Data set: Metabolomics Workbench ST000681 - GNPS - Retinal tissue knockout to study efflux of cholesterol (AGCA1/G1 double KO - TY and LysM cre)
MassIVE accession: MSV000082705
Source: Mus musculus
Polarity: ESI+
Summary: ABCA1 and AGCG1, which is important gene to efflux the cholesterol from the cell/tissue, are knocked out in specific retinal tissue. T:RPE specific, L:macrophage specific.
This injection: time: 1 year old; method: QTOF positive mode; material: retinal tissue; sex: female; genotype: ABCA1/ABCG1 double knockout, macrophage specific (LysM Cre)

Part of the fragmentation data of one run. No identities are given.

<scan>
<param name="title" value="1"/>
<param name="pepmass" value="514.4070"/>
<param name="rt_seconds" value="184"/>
<mass_to_charge>125.024 149.024 167.035 171.029 195.123 250.178 279.155 381.299 382.299 391.270 391.288 391.352 408.312 408.358 514.413</mass_to_charge>
<i>49 1000 138 50 87 68 99 208 89 104 366 92 64 67 82</i>
</scan>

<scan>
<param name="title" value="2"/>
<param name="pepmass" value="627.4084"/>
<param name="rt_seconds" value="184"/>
<mass_to_charge>59.063 149.024 167.037 171.027 183.103 195.125 219.174 227.100 250.184 266.180 279.158 311.302 349.262 381.295 381.312 382.273 382.299 391.285 391.333 391.360 408.303 441.319 479.366 497.390 514.274 514.317 514.361 514.412</mass_to_charge>
<i>132 544 140 99 59 135 1000 52 54 54 161 51 82 101 49 57 82 538 74 115 79 46 64 130 87 50 52 352</i>
</scan>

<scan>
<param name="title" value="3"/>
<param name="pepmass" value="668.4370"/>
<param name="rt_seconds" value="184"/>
<mass_to_charge>59.063 149.025 167.032 219.176 279.164 301.159 381.300 391.284 391.326 408.319 408.371 514.297 514.415 514.434 627.346 627.377 627.410 627.441 627.524 668.444</mass_to_charge>
<i>143 153 60 1000 141 44 156 285 63 126 110 76 50 58 84 44 219 330 92 177</i>
</scan>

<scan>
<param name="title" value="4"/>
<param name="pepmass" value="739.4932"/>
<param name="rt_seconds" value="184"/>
<mass_to_charge>149.019 219.175 279.150 283.267 349.303 362.304 380.280 381.297 382.255 391.289 391.358 408.282 408.314 497.380 514.281 514.406 514.419 514.473 521.335 627.424 627.479 627.551 668.389 668.435 668.466 668.500 668.564 739.497</mass_to_charge>
<i>78 636 33 43 37 38 44 120 72 219 39 46 40 35 45 35 68 45 71 480 38 49 55 260 88 47 44 1000</i>
</scan>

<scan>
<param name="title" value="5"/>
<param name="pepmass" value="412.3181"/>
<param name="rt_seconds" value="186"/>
<mass_to_charge>269.250 275.258 327.289 367.281 377.341 395.275 402.359</mass_to_charge>
<i>56 221 57 1000 42 106 325</i>
</scan>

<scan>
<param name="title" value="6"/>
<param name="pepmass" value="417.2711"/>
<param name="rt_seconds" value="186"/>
<mass_to_charge>275.259 367.282 377.340 385.329 395.270 395.310 395.353 402.357 412.298 412.332 412.450 417.269</mass_to_charge>
<i>418 1000 113 73 161 45 85 323 340 68 260 421</i>
</scan>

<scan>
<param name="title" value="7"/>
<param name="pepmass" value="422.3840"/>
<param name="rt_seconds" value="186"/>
<mass_to_charge>89.059 133.089 195.121 223.151 275.260 335.127 367.283 377.348 395.261 395.342 399.326 402.363 402.384 405.257 405.355 412.296 412.323 412.385 412.440 412.471 417.273 417.333 417.388 422.382</mass_to_charge>
<i>43 65 132 47 252 45 712 62 115 62 93 218 65 50 383 286 65 46 97 63 1000 293 52 281</i>
</scan>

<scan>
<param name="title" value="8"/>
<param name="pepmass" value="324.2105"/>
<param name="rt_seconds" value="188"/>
<mass_to_charge>149.023 205.082 289.202 311.260 311.305 313.139 313.277</mass_to_charge>
<i>1000 85 65 41 62 123 114</i>
</scan>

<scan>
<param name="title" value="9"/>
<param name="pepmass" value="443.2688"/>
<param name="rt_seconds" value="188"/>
<mass_to_charge>309.212 323.228 327.220 341.236 345.231 351.308 359.249 383.250 383.328 401.256 443.263</mass_to_charge>
<i>45 95 169 662 67 1000 158 424 303 50 360</i>
</scan>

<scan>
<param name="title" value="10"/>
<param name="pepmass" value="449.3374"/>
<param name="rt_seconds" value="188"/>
<mass_to_charge>59.064 323.230 327.221 341.236 345.235 351.306 359.250 367.283 383.253 383.329 401.254 443.269 443.311 443.337 449.340</mass_to_charge>
<i>304 85 414 959 173 1000 283 291 495 323 74 471 41 76 275</i>
</scan>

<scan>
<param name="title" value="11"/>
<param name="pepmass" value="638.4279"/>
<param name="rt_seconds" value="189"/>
<mass_to_charge>59.064 219.175 580.378 597.401 638.423</mass_to_charge>
<i>47 1000 44 370 116</i>
</scan>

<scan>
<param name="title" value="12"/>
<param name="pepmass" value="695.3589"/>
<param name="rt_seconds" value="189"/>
<mass_to_charge>219.174 351.307 580.374 580.536 597.398 638.424 695.359</mass_to_charge>
<i>621 1000 51 97 517 265 276</i>
</scan>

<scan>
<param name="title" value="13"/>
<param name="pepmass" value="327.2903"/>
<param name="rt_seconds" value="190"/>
<mass_to_charge>57.072 149.023 301.142 327.291</mass_to_charge>
<i>66 221 1000 967</i>
</scan>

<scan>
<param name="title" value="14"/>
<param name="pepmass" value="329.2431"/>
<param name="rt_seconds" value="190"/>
<mass_to_charge>301.139 327.076 327.289 329.240</mass_to_charge>
<i>592 59 1000 449</i>
</scan>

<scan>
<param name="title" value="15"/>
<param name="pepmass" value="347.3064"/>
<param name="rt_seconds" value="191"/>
<mass_to_charge>301.141 327.289 329.203 329.244 329.281 329.300</mass_to_charge>
<i>543 1000 52 521 43 112</i>
</scan>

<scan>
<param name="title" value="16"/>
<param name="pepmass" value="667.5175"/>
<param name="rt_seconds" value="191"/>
<mass_to_charge>309.210 327.221 341.236 345.231 383.245 602.356 607.495 618.332 667.518</mass_to_charge>
<i>41 125 85 40 46 362 106 669 1000</i>
</scan>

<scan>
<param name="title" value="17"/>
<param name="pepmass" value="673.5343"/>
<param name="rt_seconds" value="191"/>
<mass_to_charge>327.221 329.243 341.236 345.231 367.283 383.247 389.265 602.355 607.497 618.331 667.518 673.533</mass_to_charge>
<i>217 716 100 94 129 45 45 171 79 301 1000 497</i>
</scan>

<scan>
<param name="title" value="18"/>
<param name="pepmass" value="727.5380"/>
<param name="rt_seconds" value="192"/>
<mass_to_charge>327.221 383.248 443.267 607.496 667.517 719.561 727.534</mass_to_charge>
<i>54 43 166 41 773 1000 87</i>
</scan>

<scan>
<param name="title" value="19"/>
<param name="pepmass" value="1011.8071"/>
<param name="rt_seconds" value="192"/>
<mass_to_charge>327.220 443.267 667.519 719.562 727.539 1011.812</mass_to_charge>
<i>64 84 1000 248 118 886</i>
</scan>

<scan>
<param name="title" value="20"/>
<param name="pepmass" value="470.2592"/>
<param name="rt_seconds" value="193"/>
<mass_to_charge>59.063 87.048 161.137 175.134 185.137 195.016 203.143 219.175 327.290 362.282 363.285 405.311 417.374 435.284 435.370 435.410 453.219 453.242 453.282 453.315 470.260</mass_to_charge>
<i>16 18 10 16 11 17 83 257 68 13 32 20 33 13 14 11 20 11 13 58 1000</i>
</scan>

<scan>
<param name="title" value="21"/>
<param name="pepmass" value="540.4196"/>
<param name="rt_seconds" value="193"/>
<mass_to_charge>165.092 191.108 235.099 253.109 271.118 470.257 471.258 523.394 540.426</mass_to_charge>
<i>57 139 49 122 95 136 1000 268 322</i>
</scan>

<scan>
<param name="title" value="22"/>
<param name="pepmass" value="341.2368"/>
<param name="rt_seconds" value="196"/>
<mass_to_charge>59.063 152.063 247.047 257.004 300.270 317.115 317.191 317.244 323.233 323.330 327.286 341.239</mass_to_charge>
<i>221 55 44 43 59 1000 375 74 80 56 41 603</i>
</scan>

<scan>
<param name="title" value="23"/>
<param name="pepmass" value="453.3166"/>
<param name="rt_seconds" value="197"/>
<mass_to_charge>59.063 149.024 150.027 167.035 168.037 279.159 280.162 392.289 453.319</mass_to_charge>
<i>28 627 319 82 42 47 85 491 1000</i>
</scan>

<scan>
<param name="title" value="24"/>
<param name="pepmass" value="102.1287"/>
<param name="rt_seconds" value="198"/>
<mass_to_charge>60.048 60.083 102.129</mass_to_charge>
<i>1000 457 832</i>
</scan>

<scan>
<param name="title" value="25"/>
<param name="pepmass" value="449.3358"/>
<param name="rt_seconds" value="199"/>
<mass_to_charge>59.064 149.024 167.035 279.161 391.283 449.339</mass_to_charge>
<i>388 1000 70 45 196 151</i>
</scan>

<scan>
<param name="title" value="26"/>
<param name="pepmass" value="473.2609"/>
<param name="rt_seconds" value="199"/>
<mass_to_charge>59.064 149.023 167.035 279.159 391.287 431.355 449.139 449.340 473.257</mass_to_charge>
<i>211 1000 104 77 427 41 50 716 157</i>
</scan>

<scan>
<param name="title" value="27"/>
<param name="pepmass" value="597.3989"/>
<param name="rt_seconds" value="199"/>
<mass_to_charge>149.024 219.176 279.156 391.283 449.337 473.267 473.341</mass_to_charge>
<i>270 1000 52 264 422 166 58</i>
</scan>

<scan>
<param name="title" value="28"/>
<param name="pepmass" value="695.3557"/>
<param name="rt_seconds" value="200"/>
<mass_to_charge>59.064 580.536 581.279 637.322 654.344 659.311</mass_to_charge>
<i>126 49 97 1000 132 849</i>
</scan>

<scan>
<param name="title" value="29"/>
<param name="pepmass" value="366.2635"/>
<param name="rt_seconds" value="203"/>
<mass_to_charge>88.114 149.025 284.298 301.143 366.266</mass_to_charge>
<i>1000 212 62 948 80</i>
</scan>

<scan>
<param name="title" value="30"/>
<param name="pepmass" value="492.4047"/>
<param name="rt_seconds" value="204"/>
<mass_to_charge>102.128 301.140 385.332 413.266 425.323 475.298 478.389 492.406</mass_to_charge>
<i>233 49 112 908 1000 56 449 49</i>
</scan>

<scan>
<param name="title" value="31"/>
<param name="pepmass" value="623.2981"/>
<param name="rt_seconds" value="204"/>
<mass_to_charge>59.064 301.140 363.175 385.331 413.267 425.325 475.306 478.395 492.344 492.398 492.427 623.300</mass_to_charge>
<i>221 71 118 143 790 1000 88 411 102 94 50 500</i>
</scan>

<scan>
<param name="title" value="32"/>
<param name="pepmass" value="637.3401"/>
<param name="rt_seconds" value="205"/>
<mass_to_charge>165.033 301.140 353.182 363.175 385.336 393.087 413.266 425.322 475.298 478.390 492.323 492.353 492.393 492.420 581.241 581.280 623.301 623.417</mass_to_charge>
<i>43 68 100 115 133 46 737 1000 78 528 86 67 58 135 114 93 834 75</i>
</scan>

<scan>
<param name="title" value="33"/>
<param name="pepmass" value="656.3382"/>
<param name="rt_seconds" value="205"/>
<mass_to_charge>353.189 413.266 425.323 478.388 581.277 623.305 623.422 637.321 639.314 656.335</mass_to_charge>
<i>72 251 249 128 98 236 48 1000 482 110</i>
</scan>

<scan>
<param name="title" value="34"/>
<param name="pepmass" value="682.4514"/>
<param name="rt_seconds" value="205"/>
<mass_to_charge>59.064 133.067 353.183 413.267 425.323 478.395 581.230 581.279 583.264 623.299 623.435 637.312 639.319 656.346 682.451</mass_to_charge>
<i>81 41 60 155 180 105 46 51 55 301 42 1000 793 214 232</i>
</scan>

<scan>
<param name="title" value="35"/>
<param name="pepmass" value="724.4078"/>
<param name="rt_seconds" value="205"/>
<mass_to_charge>88.114 413.261 425.324 478.382 492.384 581.234 581.275 583.250 623.299 637.318 639.314 639.354 656.341 656.466 656.512 682.360 682.450</mass_to_charge>
<i>257 158 252 102 51 42 102 60 277 1000 713 216 179 62 60 154 353</i>
</scan>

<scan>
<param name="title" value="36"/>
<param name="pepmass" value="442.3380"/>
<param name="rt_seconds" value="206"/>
<mass_to_charge>59.053 149.024 175.133 233.172 241.187 259.192 261.109 261.132 297.063 327.289 337.215 371.316 375.325 388.212 388.251 388.347 391.276 391.294 393.335 419.353 419.374 425.310 425.361 436.264 436.341 436.377 436.402 442.340</mass_to_charge>
<i>81 120 99 80 51 263 42 46 44 44 211 1000 50 56 78 103 44 99 83 78 174 429 69 49 490 88 46 466</i>
</scan>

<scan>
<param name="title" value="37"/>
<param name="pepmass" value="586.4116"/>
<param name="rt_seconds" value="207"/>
<mass_to_charge>119.087 135.080 175.135 233.169 259.193 273.246 281.139 289.250 327.290 337.213 371.315 382.262 389.347 391.283 393.333 393.349 407.269 411.312 419.377 425.310 436.281 436.346 439.356 442.294 442.333 442.382 442.412 569.384</mass_to_charge>
<i>502 202 194 109 166 64 80 63 76 319 890 64 76 95 206 69 87 71 153 636 63 523 166 249 811 118 154 1000</i>
</scan>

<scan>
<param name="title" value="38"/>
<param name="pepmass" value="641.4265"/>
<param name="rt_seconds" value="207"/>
<mass_to_charge>59.063 135.080 219.174 259.187 273.257 281.137 289.252 301.138 327.190 337.213 371.317 391.278 393.334 407.265 411.321 419.382 425.315 425.368 436.277 436.346 439.343 442.338 442.396 569.387 586.391 586.422 586.486 641.432</mass_to_charge>
<i>58 63 1000 85 82 78 73 55 63 108 352 76 90 64 58 91 325 61 75 193 220 404 62 919 156 761 58 641</i>
</scan>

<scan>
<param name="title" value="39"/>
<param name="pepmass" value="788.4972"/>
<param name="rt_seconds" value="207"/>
<mass_to_charge>59.064 184.075 203.141 219.174 301.147 363.267 371.320 411.317 413.278 425.189 425.308 436.340 439.328 439.351 442.283 442.306 442.330 442.357 569.383 569.405 581.254 586.423 586.483 641.340 641.433 641.517 641.543 788.493</mass_to_charge>
<i>162 23 17 378 27 17 96 17 33 17 62 60 21 22 17 32 54 46 175 49 16 224 35 27 325 39 31 1000</i>
</scan>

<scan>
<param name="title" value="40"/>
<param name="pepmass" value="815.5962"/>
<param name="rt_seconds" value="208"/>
<mass_to_charge>219.173 371.314 413.268 425.323 436.345 569.361 569.391 586.406 641.437 641.472 788.497 788.576 788.612</mass_to_charge>
<i>121 66 267 105 40 49 75 59 141 59 1000 74 137</i>
</scan>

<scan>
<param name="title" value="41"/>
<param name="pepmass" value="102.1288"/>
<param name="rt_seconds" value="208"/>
<mass_to_charge>58.070 60.048 60.084 102.129</mass_to_charge>
<i>34 831 446 1000</i>
</scan>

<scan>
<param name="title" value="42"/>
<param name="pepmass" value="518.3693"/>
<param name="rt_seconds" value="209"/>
<mass_to_charge>149.024 159.066 167.033 279.160 381.298 391.285 429.243 518.374</mass_to_charge>
<i>1000 133 85 51 142 349 252 45</i>
</scan>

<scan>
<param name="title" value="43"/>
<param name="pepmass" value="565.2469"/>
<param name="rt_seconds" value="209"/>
<mass_to_charge>149.023 159.066 167.038 265.260 279.161 381.300 391.285 412.377 429.238 429.309 441.334 483.379 501.334 518.359 518.376 518.419 565.250</mass_to_charge>
<i>1000 328 131 46 118 296 774 77 605 64 100 58 43 58 103 70 343</i>
</scan>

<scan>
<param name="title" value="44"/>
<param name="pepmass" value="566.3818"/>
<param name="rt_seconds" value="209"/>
<mass_to_charge>117.069 119.086 149.023 159.063 167.035 175.085 223.048 279.161 283.189 313.313 381.300 391.285 412.342 413.264 429.238 429.259 429.286 429.334 431.157 441.308 441.328 509.201 518.251 518.367 518.429 549.353 566.384</mass_to_charge>
<i>47 899 789 256 68 67 251 209 49 77 317 1000 59 66 636 170 45 142 45 106 76 130 49 258 80 629 329</i>
</scan>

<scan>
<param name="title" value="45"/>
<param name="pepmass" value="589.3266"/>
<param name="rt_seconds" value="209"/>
<mass_to_charge>59.063 119.085 149.024 167.030 279.158 279.197 381.295 391.288 429.243 429.355 441.310 453.111 501.358 518.371 549.360 565.242 565.380 566.296 566.375 566.400 589.323</mass_to_charge>
<i>604 51 75 25 55 28 60 164 133 40 46 45 26 30 188 60 31 31 70 36 1000</i>
</scan>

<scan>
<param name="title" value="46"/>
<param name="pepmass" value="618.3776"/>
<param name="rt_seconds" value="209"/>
<mass_to_charge>88.114 381.304 391.281 429.242 518.377 549.352 565.249 566.380 589.331 618.378</mass_to_charge>
<i>110 62 120 147 50 184 46 49 1000 198</i>
</scan>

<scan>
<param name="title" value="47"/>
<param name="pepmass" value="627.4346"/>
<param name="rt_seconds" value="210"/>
<mass_to_charge>59.065 381.302 391.296 429.238 441.320 509.186 549.366 566.382 589.327 618.329 618.375 618.471 627.443</mass_to_charge>
<i>64 74 103 122 51 62 80 127 1000 93 293 105 122</i>
</scan>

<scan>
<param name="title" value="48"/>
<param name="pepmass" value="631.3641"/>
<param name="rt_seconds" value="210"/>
<mass_to_charge>219.172 381.290 391.283 413.263 429.242 518.369 549.355 565.243 565.283 566.251 566.364 566.383 566.482 589.325 618.377 618.450 627.379 627.423 627.455 627.523 631.359</mass_to_charge>
<i>83 46 164 53 80 41 166 59 59 66 53 133 53 1000 369 41 76 150 154 111 69</i>
</scan>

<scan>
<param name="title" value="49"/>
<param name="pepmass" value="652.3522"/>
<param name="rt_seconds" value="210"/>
<mass_to_charge>219.175 381.308 391.288 429.241 429.363 441.316 518.357 549.373 565.332 565.392 565.426 566.381 566.404 589.325 589.425 618.338 618.374 618.460 627.414 627.443 627.498 631.355 631.388 631.503</mass_to_charge>
<i>180 57 86 80 47 81 81 103 46 54 54 107 54 1000 121 64 314 56 75 139 148 129 64 40</i>
</scan>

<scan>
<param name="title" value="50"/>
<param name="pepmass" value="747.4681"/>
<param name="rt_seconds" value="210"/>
<mass_to_charge>219.176 279.154 391.290 413.265 429.237 509.196 549.355 565.241 565.294 566.387 589.326 618.315 618.351 618.382 618.443 627.378 627.433 627.474 631.347 631.381 631.405 631.467 631.515 652.291 652.395 652.468 652.502 674.385</mass_to_charge>
<i>211 49 112 51 68 132 161 50 45 85 1000 224 176 249 73 94 244 131 90 87 79 63 100 54 145 59 54 76</i>
</scan>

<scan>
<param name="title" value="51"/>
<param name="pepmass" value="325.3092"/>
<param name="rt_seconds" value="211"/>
<mass_to_charge>59.057 149.024 205.084 235.172 313.141 313.154 313.227 313.278</mass_to_charge>
<i>57 1000 80 185 138 44 48 58</i>
</scan>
